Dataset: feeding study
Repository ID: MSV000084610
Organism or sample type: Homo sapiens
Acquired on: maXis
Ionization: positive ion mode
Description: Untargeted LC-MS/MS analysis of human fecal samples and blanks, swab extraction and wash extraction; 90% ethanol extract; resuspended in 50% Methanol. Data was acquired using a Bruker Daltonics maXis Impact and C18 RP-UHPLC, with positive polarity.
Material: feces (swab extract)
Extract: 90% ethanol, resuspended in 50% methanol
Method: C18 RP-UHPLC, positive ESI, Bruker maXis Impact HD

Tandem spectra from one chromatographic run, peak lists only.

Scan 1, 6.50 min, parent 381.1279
93.070:7
105.030:6
111.114:6
121.061:9
123.039:13
123.079:17
137.056:7
137.095:6
139.009:7
149.057:13
159.116:6
177.085:6
179.104:14
181.082:7
207.099:6
237.108:6
321.199:6
381.126:100

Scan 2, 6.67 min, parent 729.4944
89.060:24
102.067:16
103.076:18
123.042:35
123.078:15
131.069:100
133.085:24
177.110:21
181.082:28
197.078:24
209.082:15
221.110:17
223.094:24
253.099:17
255.118:15
267.118:18
293.168:19
411.195:15

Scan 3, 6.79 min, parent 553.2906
101.060:10
123.041:31
123.079:20
133.086:18
137.056:9
139.075:9
142.938:100
181.082:10
193.083:9
195.099:9
197.077:14
211.091:12
237.106:24
255.117:10
295.115:12
309.163:11
311.143:13
551.270:9

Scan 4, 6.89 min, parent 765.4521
97.065:5
98.984:43
133.087:5
137.057:5
169.085:4
173.020:100
177.112:7
181.084:4
197.078:6
269.133:4
271.112:4
393.349:4
395.366:38
396.371:10
411.362:4
413.375:39
414.381:16
761.987:6

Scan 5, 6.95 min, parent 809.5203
123.041:6
133.086:9
137.059:4
177.111:4
181.083:5
193.086:3
197.078:7
209.080:5
211.092:6
237.110:5
253.104:4
311.150:3
369.188:3
415.196:3
737.501:7
738.510:4
807.393:3
809.519:100

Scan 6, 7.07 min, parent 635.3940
89.061:15
102.067:14
123.081:14
133.084:31
137.057:17
144.076:13
197.079:21
209.079:9
210.119:10
211.094:9
221.122:9
237.109:10
255.117:11
295.111:10
329.155:12
633.316:9
633.357:10
635.397:100

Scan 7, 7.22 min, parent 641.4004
89.059:6
123.043:4
123.080:4
133.086:14
137.059:4
177.089:4
177.111:4
209.076:6
223.094:5
295.116:4
295.151:6
297.126:5
297.166:4
323.141:4
365.136:41
366.142:20
367.141:5
641.403:100

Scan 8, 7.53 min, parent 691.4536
89.060:8
123.042:10
123.081:6
133.086:9
135.115:6
137.057:9
173.135:8
177.113:13
197.078:7
209.081:8
237.109:7
255.120:8
261.222:10
279.231:100
280.235:14
329.155:8
385.181:6
689.380:6

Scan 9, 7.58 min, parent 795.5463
89.061:1
97.066:1
115.075:1
123.042:3
123.080:2
133.086:2
179.071:1
193.083:1
197.079:2
209.080:2
211.095:1
235.131:1
237.113:2
255.122:2
357.228:1
385.187:1
793.527:1
795.544:100

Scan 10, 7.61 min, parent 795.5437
89.060:1
123.042:2
133.084:1
137.057:1
169.085:1
177.113:1
181.083:1
193.083:1
197.081:1
209.079:1
223.095:1
237.107:1
255.119:1
295.154:1
329.157:1
792.594:1
793.533:1
795.544:100

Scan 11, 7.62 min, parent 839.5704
89.060:1
123.041:2
123.081:1
133.087:2
137.060:1
139.006:1
177.109:1
181.082:1
195.103:1
197.075:1
235.133:1
251.129:1
253.110:1
255.118:1
267.123:1
836.619:1
837.440:1
839.571:100

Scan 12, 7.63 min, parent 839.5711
89.061:1
123.043:2
123.080:1
125.095:1
133.087:2
177.088:1
197.077:1
209.081:1
265.104:1
269.136:1
283.117:1
311.145:1
341.157:1
439.226:1
835.612:1
836.617:1
837.425:1
839.570:100

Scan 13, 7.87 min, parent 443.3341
123.041:1
159.017:1
165.090:6
177.029:1
179.068:6
180.990:1
231.040:1
259.034:5
277.044:1
287.103:2
315.098:6
333.107:3
343.164:2
345.179:1
371.156:2
389.170:7
390.171:1
443.335:100

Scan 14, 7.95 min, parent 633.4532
123.041:5
123.081:3
131.070:2
133.087:3
139.074:2
165.051:2
181.084:3
197.079:5
209.080:4
211.097:2
237.112:2
255.120:2
311.148:3
329.160:4
335.181:2
598.377:2
631.329:3
633.455:100

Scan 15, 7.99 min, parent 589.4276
123.042:6
131.070:2
133.085:2
137.058:4
137.097:2
181.085:3
197.079:5
209.080:2
211.096:2
253.105:2
255.118:4
271.115:3
283.113:2
327.142:2
329.157:3
341.157:3
409.349:2
589.429:100

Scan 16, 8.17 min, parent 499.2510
123.041:100
123.080:42
137.059:32
179.067:31
179.104:27
181.084:63
183.063:26
197.078:33
209.079:26
235.130:31
237.106:48
249.111:33
251.125:40
253.141:27
255.126:25
295.150:41
497.268:29
499.257:28

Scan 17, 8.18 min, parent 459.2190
95.085:4
109.065:5
123.042:11
123.080:6
125.059:5
137.058:9
165.091:7
179.066:4
181.084:8
197.078:5
209.076:7
225.044:9
237.108:5
251.123:4
255.118:10
269.133:5
295.157:4
457.348:100

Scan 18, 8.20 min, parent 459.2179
95.048:5
97.066:8
119.085:6
123.042:26
123.081:8
133.102:5
137.057:10
139.076:9
165.051:5
165.091:6
179.068:9
181.083:10
183.061:9
197.078:11
255.118:12
267.115:5
457.242:5
457.350:100

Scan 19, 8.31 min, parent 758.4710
123.041:19
123.078:7
131.071:18
137.056:10
165.090:7
177.089:7
181.085:10
197.080:16
209.080:14
237.109:9
255.119:9
267.121:7
311.147:7
357.279:17
385.183:14
399.195:8
455.222:9
758.470:100

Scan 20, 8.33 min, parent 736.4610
123.042:13
131.070:18
137.057:10
177.112:6
197.079:10
209.077:7
223.096:6
267.120:6
283.118:6
295.152:7
311.149:6
325.162:6
329.156:6
341.155:10
415.188:6
700.444:13
700.950:9
736.456:100

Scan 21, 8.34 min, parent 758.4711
123.041:18
131.070:9
137.058:13
181.082:13
195.100:8
197.078:14
209.077:12
251.125:9
253.104:10
255.118:14
267.118:9
311.150:8
357.277:13
385.185:10
415.194:9
722.457:13
722.965:10
758.470:100

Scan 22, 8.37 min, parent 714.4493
123.042:16
123.080:8
131.069:11
137.057:11
179.105:8
181.084:13
195.098:8
197.078:15
209.080:15
211.097:10
223.095:9
267.121:8
369.188:12
381.194:6
399.198:7
678.438:14
678.937:7
714.444:100

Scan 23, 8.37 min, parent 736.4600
123.041:25
131.070:12
137.058:11
137.096:10
181.085:18
195.100:13
197.077:22
209.078:17
211.092:13
223.096:12
237.109:13
253.102:10
267.123:10
295.148:10
329.155:11
381.190:10
700.448:14
736.461:100

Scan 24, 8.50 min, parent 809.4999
123.040:7
131.069:23
133.085:6
137.057:7
179.066:6
181.083:7
195.098:11
197.078:8
209.075:17
211.093:9
223.091:7
237.109:8
267.118:7
295.154:8
311.144:7
773.488:9
773.992:7
809.502:100

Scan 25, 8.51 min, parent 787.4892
123.041:14
123.080:7
131.069:17
133.084:6
137.056:6
181.083:7
195.100:5
197.078:8
209.077:13
223.090:5
237.107:7
255.120:8
311.144:6
387.196:5
403.193:5
751.978:6
785.385:7
787.487:100

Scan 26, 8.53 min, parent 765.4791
123.042:9
123.080:6
131.071:12
137.057:10
177.089:5
181.081:9
197.078:6
209.077:8
211.091:5
223.093:5
237.108:6
251.125:6
253.105:5
403.186:5
415.194:5
729.468:10
729.970:9
765.478:100

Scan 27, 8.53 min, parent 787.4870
123.041:13
131.070:12
137.056:12
181.082:11
193.083:8
195.098:13
197.078:11
209.077:11
223.096:6
235.128:7
251.124:6
253.102:7
267.118:6
283.112:6
369.189:7
425.217:9
443.224:7
787.488:100

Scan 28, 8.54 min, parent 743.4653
123.041:15
131.070:13
137.057:10
181.083:10
197.077:9
209.077:8
223.094:7
237.110:8
255.118:9
267.119:6
311.148:6
329.157:7
367.173:6
385.179:6
707.451:13
707.951:8
741.364:6
743.461:100

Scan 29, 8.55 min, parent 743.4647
117.089:6
123.041:19
123.080:8
131.070:14
137.058:9
179.067:7
195.098:7
197.077:12
209.077:12
237.110:7
255.119:13
295.151:6
329.155:8
381.186:7
425.214:6
707.452:8
707.955:8
743.462:100

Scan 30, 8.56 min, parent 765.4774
123.041:23
123.078:10
131.069:19
137.056:13
181.081:19
193.083:9
195.097:22
197.077:13
209.076:11
253.103:9
255.120:21
381.185:10
387.199:12
403.183:11
459.212:11
729.966:9
763.402:9
765.476:100

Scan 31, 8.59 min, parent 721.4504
113.058:9
123.041:25
123.080:14
131.070:12
137.057:9
181.085:9
197.077:16
209.078:19
223.093:9
237.109:10
295.151:10
311.145:9
329.157:10
403.192:8
685.438:12
685.938:8
719.364:13
721.448:100

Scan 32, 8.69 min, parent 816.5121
123.041:13
131.069:19
137.056:11
181.084:10
195.098:6
197.079:7
209.075:10
223.092:6
237.107:8
253.101:6
255.119:6
267.122:6
295.151:5
329.154:5
441.203:7
780.502:6
781.498:5
816.507:100

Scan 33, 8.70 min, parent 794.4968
99.080:5
123.041:9
123.081:6
131.068:17
137.056:5
157.122:5
179.068:5
181.082:8
197.076:9
209.079:7
223.092:6
255.120:5
329.157:5
403.193:5
758.488:8
758.987:8
791.392:5
794.494:100

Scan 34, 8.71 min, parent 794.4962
123.040:8
123.078:6
131.069:8
133.086:4
137.056:8
139.073:4
181.082:5
193.084:5
197.077:10
209.077:4
211.092:8
237.110:6
255.118:5
295.149:4
329.152:5
415.190:5
758.483:7
794.495:100

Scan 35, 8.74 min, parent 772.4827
123.040:9
123.079:6
131.069:13
137.056:8
157.121:4
177.089:4
181.081:6
197.076:8
209.077:11
211.093:5
223.094:5
237.108:6
251.123:6
255.118:4
455.225:5
736.465:9
736.970:5
772.481:100

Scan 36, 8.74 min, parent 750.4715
123.040:13
131.068:12
133.086:8
137.055:6
179.065:5
181.082:6
197.078:5
209.076:7
211.094:5
223.092:5
237.105:5
255.120:8
295.149:6
329.151:5
385.177:5
443.221:5
714.465:8
750.466:100

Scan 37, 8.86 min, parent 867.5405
117.091:5
123.042:9
131.068:15
137.056:6
181.082:7
193.081:5
197.075:9
211.091:7
237.110:7
399.199:7
455.219:5
831.525:9
832.021:6
864.229:6
864.742:7
865.503:6
865.548:6
867.540:100

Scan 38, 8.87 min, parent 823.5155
117.090:4
123.041:11
123.078:6
131.069:18
181.082:5
195.098:7
197.076:6
209.077:5
221.111:4
237.108:5
255.115:4
283.115:4
787.498:6
788.012:6
820.215:5
820.455:7
821.505:4
823.512:100

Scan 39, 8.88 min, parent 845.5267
123.039:9
131.068:15
177.110:5
181.082:6
195.099:6
197.076:8
209.076:7
237.108:6
253.101:5
267.113:5
311.145:5
325.164:6
415.186:4
443.215:6
810.021:8
842.227:7
842.464:4
845.525:100

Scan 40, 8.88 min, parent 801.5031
117.091:8
123.041:8
131.069:19
157.120:7
181.080:5
193.082:5
195.097:7
197.077:11
209.078:6
237.108:7
295.145:6
329.157:6
441.205:8
765.484:6
765.995:6
798.685:5
799.584:5
801.500:100

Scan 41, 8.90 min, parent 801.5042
123.041:10
131.068:10
137.056:8
157.122:5
181.083:5
193.081:6
195.097:4
197.076:6
209.075:8
211.091:5
223.093:6
237.109:4
255.119:5
329.156:6
765.490:9
765.993:5
798.458:4
801.499:100

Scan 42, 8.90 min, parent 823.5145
123.040:5
123.081:7
131.070:12
157.121:6
181.083:9
183.060:5
193.081:5
197.075:4
209.078:6
211.093:5
237.106:6
255.119:6
295.150:6
385.182:5
425.213:4
787.504:5
820.458:5
823.512:100

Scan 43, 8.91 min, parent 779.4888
117.090:5
123.040:13
131.069:12
137.055:6
157.120:5
181.082:4
195.098:6
197.074:7
209.076:5
211.091:4
253.104:5
255.119:5
269.133:5
329.154:5
403.193:6
743.479:7
776.424:5
779.488:100

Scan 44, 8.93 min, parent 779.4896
123.040:10
131.069:8
137.057:7
157.120:6
181.082:6
195.097:6
197.076:9
209.076:7
211.092:5
255.119:7
327.134:5
329.155:6
381.182:4
387.195:5
403.192:5
743.474:5
776.435:5
779.486:100

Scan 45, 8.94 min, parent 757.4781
123.041:11
123.080:7
131.069:7
133.085:6
137.056:8
157.119:7
181.081:10
195.096:8
197.078:6
209.076:8
237.111:8
253.104:6
267.119:6
329.155:7
381.184:6
397.179:8
721.462:7
757.475:100

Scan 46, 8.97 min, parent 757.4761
123.040:18
123.079:8
131.068:10
137.057:12
157.122:9
177.087:7
181.082:8
195.097:8
197.076:13
209.076:14
223.091:12
237.108:11
267.117:8
381.185:7
385.179:9
397.178:7
754.420:8
757.472:100

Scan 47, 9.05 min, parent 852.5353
117.090:4
123.040:6
131.068:15
157.121:4
179.065:4
193.083:4
197.076:6
209.075:6
211.092:5
237.108:6
255.118:6
267.116:4
295.153:4
397.183:4
399.191:4
816.517:5
849.517:4
852.531:100

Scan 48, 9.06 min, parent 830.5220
123.040:10
123.079:6
131.068:20
137.056:9
181.081:7
195.100:5
197.077:6
209.077:8
235.127:5
237.106:5
251.086:5
255.121:5
267.117:5
295.148:7
455.218:5
794.510:6
795.009:8
830.519:100

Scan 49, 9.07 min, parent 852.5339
123.040:11
123.081:6
131.069:15
133.084:6
137.056:5
157.120:6
181.078:5
197.077:8
209.076:6
211.092:6
251.119:5
255.116:7
403.186:5
415.191:5
459.213:5
471.216:8
816.521:6
852.531:100

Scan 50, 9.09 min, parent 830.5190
123.041:8
131.069:13
137.055:8
137.095:4
177.087:4
181.080:8
195.097:5
197.075:9
209.076:6
253.103:6
255.118:7
267.118:6
283.113:5
295.146:4
307.151:5
329.151:4
413.176:4
830.518:100

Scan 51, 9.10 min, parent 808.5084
97.064:5
115.073:5
123.041:11
131.070:12
137.056:5
157.121:7
181.081:10
193.080:5
197.077:4
209.079:8
237.109:7
255.119:8
329.156:7
385.177:4
415.187:4
443.225:4
805.478:4
808.506:100

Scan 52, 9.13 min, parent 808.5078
123.040:8
123.079:6
131.068:7
137.055:8
157.123:6
177.114:6
195.097:8
197.075:11
209.076:8
211.092:7
223.093:7
255.116:10
271.113:7
329.153:7
403.191:7
415.190:12
443.223:8
808.507:100

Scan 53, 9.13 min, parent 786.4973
123.040:14
123.080:7
131.068:8
137.055:7
157.119:7
181.081:11
195.097:10
197.077:11
209.076:7
223.091:6
237.108:11
239.085:6
251.122:6
255.117:7
311.142:8
329.156:6
381.186:6
786.492:100

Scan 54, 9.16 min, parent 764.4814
123.040:24
137.057:14
181.083:8
183.062:8
195.098:10
197.074:9
209.077:9
211.094:10
237.110:9
255.115:17
295.146:8
329.151:14
387.194:8
455.217:8
761.461:10
762.144:12
762.478:9
764.483:100

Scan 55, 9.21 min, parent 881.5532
123.040:9
131.070:14
137.056:6
157.121:5
181.081:5
197.078:6
209.074:6
211.091:5
223.088:5
235.130:5
251.124:5
255.116:8
489.224:5
845.543:6
846.046:7
879.436:5
879.561:5
881.550:100

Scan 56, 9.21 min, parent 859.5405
117.089:5
123.039:10
131.069:17
137.056:7
157.122:4
175.129:7
189.108:5
195.098:6
197.074:7
209.075:7
253.101:5
255.115:6
397.178:4
823.535:7
824.038:5
857.414:5
857.497:4
859.537:100

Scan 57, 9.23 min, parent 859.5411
117.088:5
123.041:9
131.068:15
157.118:4
169.083:5
181.081:8
193.082:4
195.097:7
197.076:6
209.074:7
253.102:4
255.118:5
267.115:6
311.144:6
441.200:5
497.230:4
823.533:7
859.537:100

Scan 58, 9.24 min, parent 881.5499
123.040:9
123.078:7
131.070:13
157.120:7
179.102:5
197.076:9
209.076:8
211.091:6
237.107:7
251.125:5
255.116:7
283.112:4
357.145:4
385.178:4
443.214:5
461.225:5
473.232:6
881.547:100

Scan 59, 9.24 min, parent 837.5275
97.064:5
115.074:6
123.039:8
131.068:11
133.083:6
137.056:9
157.120:5
179.067:5
193.079:6
195.097:5
197.077:9
209.074:7
211.092:5
253.138:5
255.118:6
399.193:5
801.516:5
837.522:100

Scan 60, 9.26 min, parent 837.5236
123.039:9
131.069:13
137.055:5
157.120:6
183.061:5
195.096:8
197.075:12
209.075:4
223.089:5
237.106:5
255.115:6
267.114:5
385.178:5
403.189:5
441.199:5
443.222:5
835.547:6
837.522:100

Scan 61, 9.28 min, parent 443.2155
95.084:11
121.059:11
123.039:39
137.055:16
165.090:14
177.085:12
179.100:16
181.079:18
183.058:13
195.095:13
197.073:22
209.073:12
223.091:11
237.105:20
251.121:13
255.114:15
295.144:11
441.364:100

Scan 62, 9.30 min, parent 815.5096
117.087:6
123.040:20
131.066:9
137.054:6
157.120:6
181.081:9
193.078:7
195.096:6
197.075:11
209.073:16
211.089:6
223.089:6
237.106:7
255.112:6
267.114:8
329.150:6
443.213:6
815.505:100

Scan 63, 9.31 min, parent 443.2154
95.084:24
123.039:60
123.077:40
137.054:22
165.085:36
177.083:25
179.064:30
181.079:44
183.056:21
195.094:24
197.073:38
209.072:21
223.089:22
237.105:41
255.116:47
311.141:21
441.364:100
443.213:20

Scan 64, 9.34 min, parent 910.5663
117.089:6
123.040:6
123.078:5
131.068:21
137.053:5
175.130:8
197.073:5
209.077:5
223.089:6
237.107:5
255.118:4
267.116:5
461.220:5
471.214:4
874.555:6
908.246:4
908.490:5
910.565:100

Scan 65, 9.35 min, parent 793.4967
123.039:18
123.077:17
181.079:24
197.075:16
209.075:18
211.087:10
223.089:22
237.106:11
253.098:13
255.115:14
267.115:11
311.146:11
329.152:12
403.189:16
415.185:11
790.817:13
791.376:14
793.495:100

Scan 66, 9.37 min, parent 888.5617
117.088:7
123.040:8
131.069:19
137.055:5
139.073:6
181.082:8
193.081:7
195.097:8
197.076:9
209.076:7
211.091:7
237.106:6
251.120:6
255.115:7
473.228:5
886.498:7
886.749:5
888.558:100

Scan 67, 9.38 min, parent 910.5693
117.090:7
123.040:12
131.067:12
137.054:7
181.083:5
193.080:5
195.095:7
209.074:6
221.111:5
237.108:5
255.116:6
267.115:6
309.158:5
415.193:5
459.214:6
908.246:5
908.511:6
910.569:100

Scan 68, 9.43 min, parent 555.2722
121.062:28
123.041:100
123.078:39
137.056:30
179.104:34
181.081:41
193.080:30
195.097:30
197.076:26
209.074:33
237.106:64
251.122:39
267.116:32
295.148:35
309.127:28
309.166:27
552.632:42
553.287:27

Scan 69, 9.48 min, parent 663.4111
123.041:24
131.068:26
137.056:23
181.081:27
193.081:12
197.077:22
209.078:20
211.092:13
255.117:24
323.140:15
325.158:12
329.152:21
341.152:14
639.402:15
639.735:20
640.072:18
661.338:13
663.409:100

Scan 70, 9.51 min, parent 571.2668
123.040:100
123.079:35
137.056:54
163.072:30
181.082:51
193.084:26
195.095:43
197.076:44
209.076:44
223.092:31
237.107:44
251.126:28
255.116:35
267.117:26
311.143:28
313.159:28
329.153:70
569.287:41

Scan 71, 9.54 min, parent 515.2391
123.040:100
123.077:28
165.051:28
177.086:23
179.063:45
181.080:30
183.060:32
195.095:30
197.076:44
209.076:43
223.089:21
237.105:47
255.115:31
267.117:38
269.132:27
283.109:21
283.260:23
325.156:25

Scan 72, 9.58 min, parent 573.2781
97.065:28
123.039:100
123.078:42
137.055:63
181.081:48
183.061:38
195.095:51
197.075:60
237.104:36
255.117:60
267.117:30
281.130:27
295.146:43
311.143:35
313.157:34
325.158:31
329.152:60
571.462:37

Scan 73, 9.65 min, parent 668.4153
123.040:31
123.078:14
131.068:27
137.055:15
181.081:30
193.079:14
195.096:19
197.076:21
209.075:27
223.093:19
237.105:18
253.136:12
255.116:18
323.142:14
329.154:19
644.408:14
644.740:13
668.411:100

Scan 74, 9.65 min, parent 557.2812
123.040:100
123.078:39
137.055:61
181.081:80
193.080:30
195.096:52
197.076:40
209.075:46
211.090:31
223.090:45
235.126:41
237.105:53
253.100:30
255.115:63
283.111:28
295.148:35
313.156:39
557.282:28
